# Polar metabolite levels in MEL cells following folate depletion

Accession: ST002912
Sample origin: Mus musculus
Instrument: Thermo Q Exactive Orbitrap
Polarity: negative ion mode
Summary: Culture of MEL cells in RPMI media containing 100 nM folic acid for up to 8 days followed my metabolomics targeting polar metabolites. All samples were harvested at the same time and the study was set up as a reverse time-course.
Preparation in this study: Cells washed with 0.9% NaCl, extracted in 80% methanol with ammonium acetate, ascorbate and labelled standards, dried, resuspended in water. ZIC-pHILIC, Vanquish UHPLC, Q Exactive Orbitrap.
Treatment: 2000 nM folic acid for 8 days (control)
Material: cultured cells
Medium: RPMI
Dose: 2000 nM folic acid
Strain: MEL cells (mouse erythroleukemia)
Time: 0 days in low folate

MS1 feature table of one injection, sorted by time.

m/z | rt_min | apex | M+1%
202.902 | 19.92 | 7.4e4 | -
434.796 | 19.92 | 7.0e4 | -
834.542 | 19.92 | 6.6e4 | -
478.728 | 19.92 | 6.1e4 | -
676.619 | 19.92 | 5.8e4 | -
636.658 | 19.92 | 5.2e4 | -
82.975 | 19.92 | 5.0e4 | -
690.594 | 19.92 | 4.9e4 | -
219.883 | 19.92 | 4.9e4 | -
401.786 | 19.92 | 4.6e4 | -
132.937 | 19.92 | 4.5e4 | -
796.587 | 19.92 | 4.4e4 | -
798.586 | 19.92 | 4.2e4 | -
928.425 | 19.92 | 3.8e4 | -
254.872 | 19.95 | 4.5e5 | -
398.819 | 19.95 | 4.0e5 | 7
574.688 | 19.95 | 1.8e5 | -
538.730 | 19.95 | 1.7e5 | -
98.949 | 19.95 | 1.4e5 | -
636.690 | 19.95 | 1.4e5 | -
734.585 | 19.95 | 1.1e5 | -
516.684 | 19.95 | 9.2e4 | -
576.687 | 19.95 | 8.9e4 | 37
500.710 | 19.95 | 8.2e4 | -
676.646 | 19.95 | 7.7e4 | -
714.602 | 19.95 | 7.1e4 | -
638.624 | 19.95 | 5.7e4 | -
560.713 | 19.95 | 5.4e4 | -
790.514 | 19.95 | 5.3e4 | -
788.516 | 19.95 | 5.3e4 | -
912.452 | 19.95 | 4.9e4 | -
156.940 | 19.95 | 4.9e4 | -
850.518 | 19.95 | 4.8e4 | -
836.543 | 19.95 | 4.6e4 | -
392.776 | 19.95 | 4.6e4 | -
134.926 | 19.95 | 4.5e4 | -
888.473 | 19.95 | 4.3e4 | -
890.472 | 19.95 | 4.1e4 | -
394.784 | 19.95 | 3.4e4 | -
700.629 | 19.95 | 3.4e4 | -
540.727 | 19.95 | 3.0e4 | -
320.824 | 19.95 | 2.7e4 | -
174.916 | 19.95 | 2.6e4 | -
141.067 | 19.95 | 2.6e4 | -
116.956 | 19.97 | 2.1e5 | -
650.601 | 19.97 | 1.6e5 | -
712.604 | 19.97 | 1.2e5 | -
256.871 | 19.97 | 9.8e4 | -
154.923 | 19.97 | 9.3e4 | -
360.863 | 19.97 | 9.2e4 | -
117.003 | 19.97 | 8.4e4 | -
434.738 | 19.97 | 8.4e4 | -
134.971 | 19.97 | 8.2e4 | -
872.499 | 19.97 | 7.1e4 | -
392.786 | 19.97 | 6.5e4 | -
357.796 | 19.97 | 5.4e4 | -
159.966 | 19.97 | 4.2e4 | -
234.904 | 19.97 | 4.0e4 | -
220.180 | 19.97 | 3.6e4 | -
310.840 | 19.97 | 3.5e4 | -
236.984 | 19.97 | 3.3e4 | -
154.980 | 19.97 | 3.3e4 | -
236.765 | 19.97 | 3.1e4 | -
712.572 | 19.97 | 3.0e4 | -
238.876 | 19.97 | 2.9e4 | -
392.804 | 19.97 | 2.6e4 | -
117.963 | 19.99 | 3.9e5 | -
612.646 | 19.99 | 3.5e5 | 12
129.020 | 19.99 | 3.1e5 | -
232.906 | 19.99 | 2.7e5 | -
301.829 | 19.99 | 1.7e5 | -
340.815 | 19.99 | 1.3e5 | -
116.919 | 19.99 | 7.8e4 | -
638.689 | 19.99 | 7.5e4 | -
752.559 | 19.99 | 6.9e4 | -
910.455 | 19.99 | 5.9e4 | -
316.850 | 19.99 | 5.5e4 | -
390.806 | 19.99 | 5.3e4 | -
236.846 | 19.99 | 5.2e4 | -
256.862 | 19.99 | 4.1e4 | -
598.733 | 19.99 | 3.7e4 | -
508.718 | 19.99 | 2.8e4 | -
314.852 | 20.02 | 2.3e5 | -
254.864 | 20.02 | 2.1e5 | -
150.960 | 20.02 | 9.5e4 | -
188.903 | 20.02 | 6.6e4 | -
161.005 | 20.02 | 3.1e4 | -
496.754 | 20.02 | 2.7e4 | -
160.895 | 20.02 | 2.5e4 | -
174.925 | 20.04 | 9.5e4 | -
194.937 | 20.04 | 6.7e4 | -
179.930 | 20.04 | 6.6e4 | -
266.893 | 20.04 | 4.3e4 | -
654.598 | 20.04 | 4.2e4 | -
586.678 | 20.04 | 4.2e4 | -
232.894 | 20.04 | 3.6e4 | -
120.973 | 20.07 | 4.1e5 | -
340.831 | 20.07 | 1.0e5 | -
176.939 | 20.07 | 6.9e4 | -
116.967 | 20.07 | 6.1e4 | -
